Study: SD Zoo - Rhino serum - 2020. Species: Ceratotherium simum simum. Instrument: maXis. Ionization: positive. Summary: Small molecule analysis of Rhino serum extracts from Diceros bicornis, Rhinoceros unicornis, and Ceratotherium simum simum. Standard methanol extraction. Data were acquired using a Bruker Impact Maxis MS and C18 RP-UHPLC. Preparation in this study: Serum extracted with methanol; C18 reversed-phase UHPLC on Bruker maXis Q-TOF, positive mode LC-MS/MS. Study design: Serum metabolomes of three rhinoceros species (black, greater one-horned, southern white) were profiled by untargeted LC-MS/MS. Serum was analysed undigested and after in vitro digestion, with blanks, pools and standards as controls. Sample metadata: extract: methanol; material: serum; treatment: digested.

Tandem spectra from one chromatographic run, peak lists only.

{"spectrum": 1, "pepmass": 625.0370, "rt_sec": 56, "mz_array": [622.0291, 623.0315, 540.0056, 477.9896, 558.0179, 393.9699], "intensity_array": [100, 19, 11, 5, 4, 3]}

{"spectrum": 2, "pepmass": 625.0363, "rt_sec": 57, "mz_array": [622.0291, 623.0323, 540.0058, 477.9887, 558.0159], "intensity_array": [100, 18, 11, 5, 4]}

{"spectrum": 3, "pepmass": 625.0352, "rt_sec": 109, "mz_array": [622.0289, 623.0316, 540.0059, 477.9904, 558.0159, 393.9702], "intensity_array": [100, 18, 13, 5, 5, 3]}

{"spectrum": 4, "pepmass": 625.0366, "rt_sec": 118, "mz_array": [622.0289, 623.0318, 540.0066, 477.9893, 558.0170], "intensity_array": [100, 19, 11, 4, 3]}

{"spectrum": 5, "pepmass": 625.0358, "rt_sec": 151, "mz_array": [622.0290, 623.0310, 540.0063, 477.9882, 558.0187], "intensity_array": [100, 18, 13, 5, 4]}

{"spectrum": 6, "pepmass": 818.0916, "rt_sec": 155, "mz_array": [197.0686, 644.0092, 198.0704, 645.0165], "intensity_array": [100, 13, 13, 3]}

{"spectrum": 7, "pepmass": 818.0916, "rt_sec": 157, "mz_array": [197.0681, 198.0718, 644.0082, 195.1012, 199.0733, 215.0793], "intensity_array": [100, 18, 16, 3, 3, 3]}

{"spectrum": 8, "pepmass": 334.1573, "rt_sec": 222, "mz_array": [165.0478, 164.0392, 334.1569, 317.1337, 316.1470, 166.0485, 299.1236, 167.0431, 318.1381, 163.0320], "intensity_array": [100, 61, 40, 32, 16, 10, 8, 7, 7, 5]}

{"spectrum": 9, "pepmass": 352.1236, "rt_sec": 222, "mz_array": [145.0765, 165.0484, 146.0589, 163.0338, 171.0580, 128.0497, 166.0521, 118.0643, 178.0419, 121.1044], "intensity_array": [100, 71, 49, 8, 8, 6, 6, 5, 5, 4]}

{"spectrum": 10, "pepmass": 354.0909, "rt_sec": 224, "mz_array": [146.0596, 165.0484, 145.0755, 216.1226, 166.0515, 171.0556, 163.0302, 202.1065, 167.0444, 147.0627], "intensity_array": [100, 84, 49, 16, 14, 13, 11, 9, 9, 8]}

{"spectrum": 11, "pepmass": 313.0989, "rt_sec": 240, "mz_array": [156.0768, 108.0442, 156.0108, 313.1002, 150.0670, 163.0331, 311.0795, 135.0435, 164.0383, 92.0500], "intensity_array": [100, 38, 36, 34, 32, 23, 16, 12, 12, 12]}

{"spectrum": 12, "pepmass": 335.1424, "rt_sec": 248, "mz_array": [165.0476, 164.0402, 335.1424, 317.1302, 166.0484, 167.0465, 163.0325], "intensity_array": [100, 66, 43, 19, 9, 6, 4]}

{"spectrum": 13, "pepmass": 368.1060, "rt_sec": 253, "mz_array": [165.0477, 160.0754, 162.0550, 145.0515, 166.0550, 167.0428, 189.0464, 161.0788, 366.1230, 132.0747], "intensity_array": [100, 63, 60, 23, 16, 12, 11, 8, 7, 7]}

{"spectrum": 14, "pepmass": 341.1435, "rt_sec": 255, "mz_array": [177.0473, 133.0772, 177.1008, 150.1145, 178.0509, 134.0794, 137.0574, 178.1080, 187.0743, 165.0474], "intensity_array": [100, 39, 24, 22, 17, 14, 9, 9, 9, 8]}

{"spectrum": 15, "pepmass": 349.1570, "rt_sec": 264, "mz_array": [165.0478, 349.1594, 189.0486, 331.1502, 143.1075, 166.0556, 331.1874, 139.1110, 107.0842, 157.0220], "intensity_array": [100, 17, 12, 7, 6, 6, 6, 5, 5, 5]}

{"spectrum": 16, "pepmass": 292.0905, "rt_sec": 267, "mz_array": [163.0326, 292.0895, 130.0649, 274.2152, 259.1134, 136.0229, 164.0361, 165.0302, 133.0783, 261.1207], "intensity_array": [100, 90, 18, 11, 10, 10, 10, 8, 6, 6]}

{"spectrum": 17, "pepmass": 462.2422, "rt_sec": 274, "mz_array": [298.2011, 166.1596, 188.0716, 299.2048, 175.0604, 130.0664, 124.0878, 291.0900, 84.0820, 123.1161], "intensity_array": [100, 32, 29, 21, 15, 14, 12, 12, 10, 10]}

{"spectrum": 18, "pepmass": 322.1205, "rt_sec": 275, "mz_array": [276.1133, 260.1177, 277.1150, 165.0475, 233.1043, 278.1158, 320.1410, 261.0880, 163.0330, 248.1140], "intensity_array": [100, 20, 19, 10, 9, 7, 6, 5, 4, 4]}

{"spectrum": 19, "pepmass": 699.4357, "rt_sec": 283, "mz_array": [387.2057, 369.1945, 388.2109, 370.1987, 699.4349, 353.2315, 351.1855, 247.0868, 229.0759, 371.2020], "intensity_array": [100, 84, 18, 17, 15, 8, 5, 3, 3, 3]}

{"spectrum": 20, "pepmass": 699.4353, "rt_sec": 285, "mz_array": [369.1960, 387.2045, 370.1978, 388.2102, 699.4358, 351.1833, 247.0865, 353.2289, 367.1761, 229.0739], "intensity_array": [100, 68, 15, 12, 11, 6, 5, 5, 4, 3]}

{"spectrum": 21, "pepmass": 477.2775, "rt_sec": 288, "mz_array": [165.0479, 166.0501, 167.0435, 459.2718, 184.1718], "intensity_array": [100, 13, 13, 4, 4]}

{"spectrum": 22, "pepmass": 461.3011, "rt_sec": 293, "mz_array": [461.3000, 133.0762, 297.0684, 134.0798, 459.2754, 157.1216, 193.1185, 255.0290, 443.2892, 176.1154], "intensity_array": [100, 92, 13, 13, 12, 6, 5, 5, 5, 5]}

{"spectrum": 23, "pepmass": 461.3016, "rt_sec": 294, "mz_array": [133.0762, 461.3004, 134.0774, 459.2949, 165.0460, 297.0675, 298.1989, 247.0957, 313.1912, 111.0797], "intensity_array": [100, 63, 11, 8, 7, 6, 6, 5, 5, 5]}

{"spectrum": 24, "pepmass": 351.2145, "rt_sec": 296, "mz_array": [351.2140, 349.1935, 315.2075, 293.1357, 165.0469, 121.0634, 285.1025, 175.0216, 308.2180, 235.0919], "intensity_array": [100, 14, 13, 11, 9, 7, 7, 7, 6, 6]}

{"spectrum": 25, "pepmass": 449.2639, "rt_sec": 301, "mz_array": [139.0495, 449.2652, 285.1012, 121.0395, 95.0845, 165.0488, 107.0870, 432.2515, 431.2453, 195.1127], "intensity_array": [100, 46, 12, 10, 9, 8, 7, 7, 6, 6]}

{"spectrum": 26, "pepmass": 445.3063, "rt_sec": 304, "mz_array": [133.0761, 445.3060, 139.0506, 134.0787], "intensity_array": [100, 55, 6, 6]}

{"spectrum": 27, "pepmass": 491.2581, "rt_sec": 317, "mz_array": [337.1285, 165.0478, 491.2579, 473.2397, 455.2388, 179.0649, 373.1618, 489.2738, 181.0394, 338.1338], "intensity_array": [100, 65, 33, 12, 11, 11, 11, 8, 8, 6]}

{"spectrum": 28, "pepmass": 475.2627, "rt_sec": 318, "mz_array": [165.0485, 475.2620, 459.2663, 166.0506, 191.0678, 167.0423, 457.2499, 107.0887, 293.2088, 145.1010], "intensity_array": [100, 44, 17, 11, 9, 7, 7, 6, 5, 5]}

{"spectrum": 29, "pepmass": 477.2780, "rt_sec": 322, "mz_array": [165.0478, 475.2616, 459.2633, 359.1781, 166.0497, 133.0753, 441.2578, 460.2693, 307.1590, 191.0639], "intensity_array": [100, 51, 25, 13, 13, 10, 9, 8, 8, 8]}

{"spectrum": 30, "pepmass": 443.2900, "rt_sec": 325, "mz_array": [133.0759, 443.2912, 134.0803, 293.1059, 237.1129, 121.0656, 139.1122, 425.2785, 109.1028], "intensity_array": [100, 93, 8, 7, 4, 4, 3, 3, 3]}

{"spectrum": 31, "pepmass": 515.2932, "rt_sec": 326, "mz_array": [515.2951, 205.0795, 193.1224, 211.1349, 165.0475, 202.0912, 206.0858, 229.0787, 123.0416, 194.1238], "intensity_array": [100, 28, 9, 9, 6, 3, 3, 3, 3, 3]}

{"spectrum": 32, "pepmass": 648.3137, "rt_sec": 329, "mz_array": [648.3108, 292.0908, 139.1109, 165.0483, 293.0954, 211.1290, 193.1233, 109.1034, 133.0908, 175.1101], "intensity_array": [100, 13, 6, 4, 3, 3, 3, 2, 2, 2]}

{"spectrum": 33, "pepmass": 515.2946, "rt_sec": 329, "mz_array": [515.2947, 205.0792, 211.1322, 193.1214, 206.0838, 139.1109, 207.0723, 164.0400, 165.0475, 175.1122], "intensity_array": [100, 65, 15, 12, 8, 4, 3, 3, 3, 3]}

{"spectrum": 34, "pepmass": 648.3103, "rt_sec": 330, "mz_array": [648.3090, 292.0916, 338.0982, 139.1115, 211.1324, 193.1217, 293.0931, 155.1085, 527.2059, 209.0762], "intensity_array": [100, 10, 5, 5, 4, 4, 3, 3, 3, 2]}

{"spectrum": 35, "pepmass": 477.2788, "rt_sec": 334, "mz_array": [165.0480, 475.2624, 459.2664, 166.0511, 460.2707, 211.1329, 193.1226, 167.0450], "intensity_array": [100, 22, 18, 11, 6, 6, 5, 4]}

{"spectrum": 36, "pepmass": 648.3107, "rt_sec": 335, "mz_array": [648.3094, 292.0904, 338.0960, 139.1108, 335.2186, 293.0945, 398.2405, 211.1301, 173.1156, 155.1062], "intensity_array": [100, 19, 8, 7, 5, 5, 3, 3, 3, 2]}

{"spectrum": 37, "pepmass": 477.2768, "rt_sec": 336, "mz_array": [165.0478, 475.2610, 459.2673, 166.0500, 193.1204, 211.1328, 167.0428, 460.2690, 477.2745], "intensity_array": [100, 23, 17, 10, 8, 7, 5, 5, 4]}

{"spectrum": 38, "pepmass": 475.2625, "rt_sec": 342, "mz_array": [165.0481, 475.2621, 211.1325, 139.1113, 193.1222, 459.2672, 166.0503, 457.2511, 155.1059, 109.1015], "intensity_array": [100, 70, 21, 18, 13, 11, 10, 6, 5, 5]}

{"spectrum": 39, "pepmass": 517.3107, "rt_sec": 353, "mz_array": [205.0793, 337.1278, 206.0838, 164.0428, 338.1288, 515.2657, 197.0811, 165.0502, 385.1815, 207.0714], "intensity_array": [100, 37, 20, 7, 6, 6, 5, 5, 4, 4]}

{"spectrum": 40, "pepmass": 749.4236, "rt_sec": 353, "mz_array": [437.1937, 438.1983, 749.4152, 335.2223, 439.2022], "intensity_array": [100, 23, 12, 5, 4]}

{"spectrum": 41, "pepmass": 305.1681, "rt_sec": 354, "mz_array": [165.0480, 164.0402, 305.1678, 166.0498, 163.0300, 303.3078], "intensity_array": [100, 68, 36, 12, 4, 3]}

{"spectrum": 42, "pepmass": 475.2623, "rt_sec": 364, "mz_array": [165.0476, 475.2618, 293.2104, 166.0514, 457.2510, 167.0445, 473.2519, 351.1784, 309.0913, 369.2000], "intensity_array": [100, 91, 18, 13, 6, 6, 5, 5, 5, 3]}

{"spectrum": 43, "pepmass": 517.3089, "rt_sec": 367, "mz_array": [205.0797, 164.0403, 517.3099, 165.0471, 206.0833, 207.0741, 237.1070], "intensity_array": [100, 42, 35, 14, 10, 6, 3]}

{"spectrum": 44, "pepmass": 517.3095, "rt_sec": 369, "mz_array": [205.0787, 517.3069, 164.0408, 206.0815, 165.0460, 207.0730, 197.0758], "intensity_array": [100, 28, 24, 17, 6, 5, 4]}

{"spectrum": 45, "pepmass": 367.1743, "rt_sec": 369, "mz_array": [165.0482, 201.1267, 173.0980, 166.0506, 167.0447, 158.0714, 107.0475, 202.1320, 145.0610, 121.1038], "intensity_array": [100, 46, 19, 16, 11, 7, 5, 5, 4, 4]}

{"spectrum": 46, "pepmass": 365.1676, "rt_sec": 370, "mz_array": [165.0477, 201.1278, 173.0958, 166.0512, 145.0657, 167.0424, 145.1028, 202.1344, 179.0668, 158.0742], "intensity_array": [100, 27, 16, 10, 6, 4, 4, 4, 3, 3]}

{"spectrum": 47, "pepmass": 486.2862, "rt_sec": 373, "mz_array": [174.0547, 146.0604, 156.0449, 175.0583, 165.0498, 128.0489, 296.1649, 367.1806, 179.0648, 237.1068], "intensity_array": [100, 36, 30, 16, 13, 13, 8, 7, 6, 6]}

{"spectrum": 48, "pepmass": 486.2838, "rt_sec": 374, "mz_array": [174.0551, 146.0591, 128.0499, 156.0442, 175.0598, 133.0774, 367.1849, 295.1508, 147.0616, 139.0086], "intensity_array": [100, 44, 28, 21, 10, 7, 7, 7, 7, 7]}

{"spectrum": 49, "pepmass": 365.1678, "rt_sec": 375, "mz_array": [165.0484, 201.1280, 173.0949, 166.0513, 145.0650, 202.1303, 167.0426, 158.0746, 174.0983], "intensity_array": [100, 37, 19, 9, 9, 6, 4, 3, 3]}

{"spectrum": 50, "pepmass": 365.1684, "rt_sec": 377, "mz_array": [165.0479, 201.1281, 173.0967, 145.0650, 166.0502, 145.1035, 237.1100, 167.0420, 174.1001, 307.1533], "intensity_array": [100, 29, 23, 10, 9, 5, 4, 4, 4, 4]}

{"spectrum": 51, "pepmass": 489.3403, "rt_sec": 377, "mz_array": [489.3405, 174.0531, 146.0588, 128.0509, 175.0595, 179.0621, 176.0629, 165.0468], "intensity_array": [100, 11, 4, 2, 1, 1, 1, 1]}

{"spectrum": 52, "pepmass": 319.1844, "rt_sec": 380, "mz_array": [165.0479, 164.0400, 319.1836, 166.0430, 167.0455, 165.1287], "intensity_array": [100, 76, 35, 8, 4, 4]}

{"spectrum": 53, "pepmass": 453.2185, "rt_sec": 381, "mz_array": [421.1940, 292.0929, 453.2211, 422.1934, 165.0475, 405.1721, 450.1871, 293.0926, 123.0444, 209.0757], "intensity_array": [100, 28, 26, 22, 22, 15, 12, 11, 10, 9]}

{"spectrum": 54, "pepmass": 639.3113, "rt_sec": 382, "mz_array": [327.0801, 164.0399, 328.0799, 639.3151, 165.0486, 329.0833, 121.0655, 357.1488, 637.3149, 636.4343], "intensity_array": [100, 31, 24, 11, 9, 7, 5, 5, 5, 5]}

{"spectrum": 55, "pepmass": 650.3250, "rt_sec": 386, "mz_array": [292.0894, 338.0967, 632.3103, 293.0917, 339.1040, 165.0487, 650.3347, 340.0941, 420.1757, 634.3138], "intensity_array": [100, 71, 28, 20, 15, 15, 13, 6, 6, 6]}

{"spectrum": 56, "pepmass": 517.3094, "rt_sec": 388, "mz_array": [205.0791, 164.0398, 517.3087, 206.0822, 499.3004, 165.0470, 207.0789, 500.2963], "intensity_array": [100, 37, 22, 19, 11, 10, 5, 4]}

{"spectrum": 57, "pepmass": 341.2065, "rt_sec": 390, "mz_array": [262.2534, 264.2677, 263.2560, 341.2074, 250.2534, 323.1964, 280.2638, 209.0776, 95.0889, 79.0522], "intensity_array": [100, 27, 21, 13, 11, 9, 7, 6, 5, 5]}

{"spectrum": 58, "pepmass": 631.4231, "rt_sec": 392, "mz_array": [335.1898, 353.1992, 317.1788, 336.1915, 354.2051, 318.1826, 337.1902, 269.1338, 123.0412, 355.2059], "intensity_array": [100, 78, 48, 16, 14, 7, 4, 3, 3, 3]}

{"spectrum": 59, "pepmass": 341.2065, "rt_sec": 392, "mz_array": [262.2525, 263.2562, 264.2705, 250.2548, 341.2115, 209.0810, 82.0668, 107.0855, 251.2591, 171.0334], "intensity_array": [100, 19, 10, 10, 7, 6, 5, 5, 4, 3]}

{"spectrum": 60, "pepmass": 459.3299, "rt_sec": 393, "mz_array": [459.3279, 165.0488, 457.2585, 123.0420, 355.2302, 293.2099, 456.2362, 151.1107, 135.1156, 327.2328], "intensity_array": [100, 13, 7, 6, 5, 4, 4, 4, 3, 3]}

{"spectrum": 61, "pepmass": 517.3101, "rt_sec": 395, "mz_array": [205.0790, 206.0814, 499.2962, 164.0416, 517.3130, 500.3051, 515.2933, 481.2858, 207.0724, 165.0474], "intensity_array": [100, 13, 11, 9, 9, 8, 6, 4, 4, 3]}

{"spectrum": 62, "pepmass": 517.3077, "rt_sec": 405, "mz_array": [205.0792, 206.0814, 499.2972, 517.3117, 164.0411, 207.0752, 515.2903, 500.3036, 135.1164], "intensity_array": [100, 15, 12, 9, 9, 7, 7, 5, 3]}

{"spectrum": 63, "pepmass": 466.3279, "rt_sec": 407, "mz_array": [292.2993, 310.3086, 293.3030, 385.2909, 351.1814, 155.0104, 464.3198, 386.2955, 437.1820, 390.2743], "intensity_array": [100, 31, 30, 20, 10, 9, 8, 7, 7, 7]}

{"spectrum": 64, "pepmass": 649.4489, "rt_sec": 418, "mz_array": [649.4489, 123.0423, 309.1316, 364.2845, 319.2056, 123.1183, 271.1182, 451.2007], "intensity_array": [100, 7, 4, 4, 3, 3, 3, 3]}

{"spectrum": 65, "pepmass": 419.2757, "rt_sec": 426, "mz_array": [419.2773, 127.0360, 165.0462, 333.1563, 349.1460, 272.1328, 339.2213, 148.0786], "intensity_array": [100, 5, 4, 4, 4, 3, 3, 3]}

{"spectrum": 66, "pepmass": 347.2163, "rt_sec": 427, "mz_array": [165.0489, 164.0408, 347.2165, 166.0510, 107.0836], "intensity_array": [100, 53, 50, 6, 5]}

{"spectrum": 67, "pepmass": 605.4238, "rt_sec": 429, "mz_array": [605.4236, 123.0421, 165.0472, 197.0782, 275.2037, 343.2224, 209.0813, 591.3252, 181.0806, 305.1321], "intensity_array": [100, 6, 6, 5, 5, 4, 4, 4, 3, 3]}

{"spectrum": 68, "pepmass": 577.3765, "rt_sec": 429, "mz_array": [577.3763, 409.1886, 575.4133, 308.2224, 409.1423, 309.2249, 385.1780, 410.1890, 411.1862, 231.0519], "intensity_array": [100, 49, 28, 17, 11, 11, 10, 7, 7, 6]}

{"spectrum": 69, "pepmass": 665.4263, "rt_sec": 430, "mz_array": [665.4272, 663.4658, 497.2410, 343.2226, 498.2466, 663.3501, 323.2549, 367.1692, 237.1126, 333.2042], "intensity_array": [100, 41, 19, 10, 7, 6, 5, 5, 5, 4]}

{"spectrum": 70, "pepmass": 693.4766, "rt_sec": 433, "mz_array": [693.4754, 219.1724, 393.2276, 311.1476, 173.0912, 349.2080, 165.0473, 177.0859, 307.1099], "intensity_array": [100, 2, 2, 2, 2, 2, 2, 2, 2]}

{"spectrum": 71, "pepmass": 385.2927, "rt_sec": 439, "mz_array": [385.2919, 95.0865, 137.0573, 123.0802, 255.1222, 157.0159, 324.3239, 357.2298], "intensity_array": [100, 8, 8, 7, 7, 6, 6, 5]}

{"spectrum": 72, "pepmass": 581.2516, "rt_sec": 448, "mz_array": [581.2495, 579.3867, 578.4752, 279.1154, 317.2832, 295.1291, 579.4918, 579.3112, 237.1079, 578.3613], "intensity_array": [100, 30, 6, 5, 4, 4, 4, 4, 4, 4]}

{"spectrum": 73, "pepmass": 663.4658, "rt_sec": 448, "mz_array": [663.4657, 603.2341, 376.3185, 311.1451, 309.1321, 137.0562, 343.2204, 295.1509, 365.1969], "intensity_array": [100, 7, 6, 4, 4, 3, 3, 3, 2]}

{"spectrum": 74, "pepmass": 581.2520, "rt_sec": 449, "mz_array": [581.2501, 578.4868, 579.3882, 109.1022, 578.3068, 275.1240, 579.4550, 579.2756, 522.2480], "intensity_array": [100, 13, 8, 4, 3, 3, 3, 3, 3]}

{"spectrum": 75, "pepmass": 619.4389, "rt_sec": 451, "mz_array": [540.0062, 619.4391, 477.9897, 558.0167, 393.9713, 455.9869, 415.9727, 475.9959, 413.9760, 541.0098], "intensity_array": [100, 40, 38, 32, 26, 18, 14, 14, 13, 11]}

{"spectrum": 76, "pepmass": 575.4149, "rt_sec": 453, "mz_array": [575.4145, 123.0436, 573.3278, 197.0729, 573.3801, 205.0728, 95.0876, 275.1581, 269.1367], "intensity_array": [100, 5, 4, 3, 3, 3, 3, 3, 2]}

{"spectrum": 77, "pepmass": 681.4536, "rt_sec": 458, "mz_array": [681.4554, 374.3071, 678.4805, 123.0413, 679.4060, 375.3101, 137.0583], "intensity_array": [100, 21, 7, 7, 7, 4, 4]}

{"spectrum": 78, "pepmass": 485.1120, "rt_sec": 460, "mz_array": [485.1111, 237.1118, 123.0385, 137.0580, 197.0778, 483.2582, 123.0804, 121.1004, 253.1021, 165.0901], "intensity_array": [100, 27, 24, 18, 17, 17, 16, 15, 14, 13]}

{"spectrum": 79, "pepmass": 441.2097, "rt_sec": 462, "mz_array": [123.0416, 193.0847, 165.0486, 251.1297, 439.2289, 153.0546, 250.1769, 121.0625, 255.1159, 376.3185], "intensity_array": [100, 88, 84, 80, 69, 67, 67, 61, 54, 47]}

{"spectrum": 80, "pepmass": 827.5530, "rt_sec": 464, "mz_array": [827.5489, 825.4553], "intensity_array": [100, 7]}

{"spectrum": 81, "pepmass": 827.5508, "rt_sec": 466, "mz_array": [827.5474, 137.0576, 368.1862, 311.1412, 196.0670], "intensity_array": [100, 6, 5, 5, 4]}

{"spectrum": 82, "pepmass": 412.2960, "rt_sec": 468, "mz_array": [376.3183, 377.3221, 331.2165, 313.2061, 165.0478, 265.1421, 193.0821, 179.0243, 177.0878, 253.1112], "intensity_array": [100, 17, 15, 10, 10, 9, 7, 5, 5, 5]}

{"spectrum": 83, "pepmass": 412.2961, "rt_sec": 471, "mz_array": [376.3175, 331.2147, 377.3223, 353.2683, 313.2018, 123.0835, 295.1895, 197.0791, 253.1398, 378.3228], "intensity_array": [100, 38, 23, 15, 15, 9, 8, 8, 7, 7]}

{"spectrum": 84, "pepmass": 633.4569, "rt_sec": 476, "mz_array": [633.4548, 631.4547, 613.4447, 343.2215, 123.0417, 319.2209, 353.2335, 335.2204, 614.4443, 321.2149], "intensity_array": [100, 17, 7, 3, 3, 3, 2, 2, 2, 2]}

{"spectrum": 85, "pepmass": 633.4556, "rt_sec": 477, "mz_array": [633.4559, 631.4561, 613.4406, 335.2193, 614.4465, 195.1018, 111.0813, 197.0773, 291.1230, 354.2380], "intensity_array": [100, 26, 12, 7, 4, 3, 2, 2, 2, 2]}

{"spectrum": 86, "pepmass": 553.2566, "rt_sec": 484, "mz_array": [553.2571, 550.6348, 419.1808, 177.0887, 195.0955, 211.0873, 223.0934, 123.0825, 181.0854, 137.0572], "intensity_array": [100, 7, 6, 5, 4, 4, 4, 4, 3, 3]}

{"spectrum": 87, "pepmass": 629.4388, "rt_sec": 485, "mz_array": [629.4396, 317.2102, 335.2190, 613.4505, 627.4128, 253.1067, 318.2071, 311.1482, 369.1842, 123.0395], "intensity_array": [100, 34, 18, 12, 10, 9, 8, 8, 6, 6]}

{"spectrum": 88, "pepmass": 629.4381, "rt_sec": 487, "mz_array": [629.4365, 317.2085, 335.2175, 237.1142, 627.4304, 197.0773, 209.0780, 295.1601, 614.4617, 323.1434], "intensity_array": [100, 32, 20, 10, 8, 6, 6, 6, 5, 5]}

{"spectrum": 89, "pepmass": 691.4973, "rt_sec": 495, "mz_array": [691.4962, 181.0842, 341.1625, 311.1471, 237.1113, 137.0583, 385.1800, 477.2777, 689.3865, 688.3686], "intensity_array": [100, 10, 8, 6, 6, 6, 5, 5, 5, 4]}

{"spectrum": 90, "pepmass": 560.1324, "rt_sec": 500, "mz_array": [560.1328, 197.0772, 237.1105, 313.1640, 181.0845, 123.0406, 267.0472, 557.4165, 309.1624, 557.2908], "intensity_array": [100, 16, 15, 10, 9, 8, 8, 8, 7, 7]}

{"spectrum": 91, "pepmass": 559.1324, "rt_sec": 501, "mz_array": [559.1321, 123.0448, 181.0817, 179.1052, 197.0795, 253.1441, 237.1101, 221.1133, 367.2078, 557.3641], "intensity_array": [100, 17, 15, 8, 8, 8, 7, 7, 6, 6]}

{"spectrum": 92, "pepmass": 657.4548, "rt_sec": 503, "mz_array": [657.4554, 181.0860, 123.0434, 655.4410, 207.1401, 193.0853, 293.1248, 313.1637, 655.3991, 195.1028], "intensity_array": [100, 10, 9, 8, 6, 5, 5, 5, 5, 5]}

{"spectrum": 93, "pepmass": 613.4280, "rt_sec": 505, "mz_array": [613.4248, 123.0419, 295.1546, 369.1896, 181.0829, 237.1105, 249.1128, 209.0764, 253.1034, 197.0809], "intensity_array": [100, 13, 11, 10, 9, 9, 8, 7, 7, 6]}

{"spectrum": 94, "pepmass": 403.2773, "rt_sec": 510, "mz_array": [403.2779, 165.0484, 164.0393, 166.0529, 123.0436, 167.0429, 163.0339, 137.0575, 179.0635], "intensity_array": [100, 95, 44, 11, 5, 5, 5, 4, 3]}

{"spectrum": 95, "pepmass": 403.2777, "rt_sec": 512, "mz_array": [403.2788, 165.0475, 164.0403, 166.0457, 181.0860, 209.0759, 213.1062, 183.0647], "intensity_array": [100, 76, 40, 8, 5, 4, 4, 4]}

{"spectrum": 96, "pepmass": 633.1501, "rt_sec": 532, "mz_array": [633.1496, 631.4679, 123.0421, 193.0833, 209.0792, 197.0770, 631.2920, 295.1503, 179.0669, 271.1135], "intensity_array": [100, 6, 5, 5, 4, 4, 4, 4, 3, 3]}

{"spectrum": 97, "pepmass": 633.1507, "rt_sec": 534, "mz_array": [633.1499, 357.0656, 311.1470, 197.0774, 225.0601, 123.0419, 139.0730, 224.0642, 237.1094, 355.0653], "intensity_array": [100, 4, 3, 3, 3, 2, 2, 2, 2, 2]}

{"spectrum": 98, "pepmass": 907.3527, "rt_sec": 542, "mz_array": [907.3512, 197.0794, 325.1694, 123.0426, 184.8876, 515.2066, 237.1090, 353.1898], "intensity_array": [100, 4, 4, 4, 3, 3, 2, 2]}

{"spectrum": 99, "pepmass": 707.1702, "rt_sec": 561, "mz_array": [707.1682, 193.0881, 301.0616, 361.0334, 357.0670, 399.2012, 329.1596, 705.3747, 255.1184, 295.1520], "intensity_array": [100, 5, 4, 4, 4, 3, 3, 3, 3, 3]}

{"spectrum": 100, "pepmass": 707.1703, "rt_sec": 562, "mz_array": [707.1702, 295.1474, 253.1044, 361.0296, 181.0849, 235.1325, 311.1475, 167.0553, 705.3889, 223.0632], "intensity_array": [100, 3, 3, 2, 2, 2, 2, 2, 2, 2]}
